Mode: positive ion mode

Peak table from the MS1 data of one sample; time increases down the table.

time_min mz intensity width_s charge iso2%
1.50 405.976 6.3e1 5 - -
1.50 320.144 3.8e1 3 - -
1.50 431.036 2.7e1 4 - -
1.50 123.008 2.5e1 6 - -
1.50 187.021 2.5e1 3 - -
1.51 125.022 6.4e1 5 - -
1.51 222.055 4.9e1 3 - -
1.51 123.005 2.8e1 3 - -
1.51 243.997 2.5e1 4 - -
1.51 247.128 3.1e1 3 - -
1.51 589.058 2.8e1 7 - -
1.51 588.061 2.3e1 7 - -
1.52 215.013 9.6e1 5 - -
1.52 111.008 6.8e1 4 - -
1.52 440.980 5.5e1 4 - -
1.52 175.024 3.8e1 2 - -
1.52 147.028 3.3e1 3 - -
1.54 406.141 3.5e1 2 - -
1.54 263.956 2.7e1 8 - -
1.54 201.953 2.5e1 9 - -
1.54 189.125 2.2e1 5 - -
1.56 568.137 4.4e1 4 - -
1.56 675.163 3.5e1 5 - -
1.56 305.571 2.0e1 3 - -
1.56 544.133 7.8e1 3 - -
1.56 229.153 4.4e1 6 - -
1.56 415.093 2.7e1 4 - -
1.56 363.544 2.3e1 4 - -
1.61 348.067 3.9e1 7 - -
1.62 261.055 4.8e1 8 - -
1.62 158.959 3.0e1 6 - -
1.63 365.102 4.4e1 9 - -
1.66 182.080 3.2e1 3 - -
1.67 322.080 2.3e1 4 - -
1.69 322.077 2.5e1 4 - -
1.72 128.949 2.3e1 5 - -
1.76 365.105 3.3e1 4 - -
1.76 261.064 3.0e1 5 - -
1.77 141.959 4.5e1 15 - -
1.77 113.962 2.6e1 13 - -
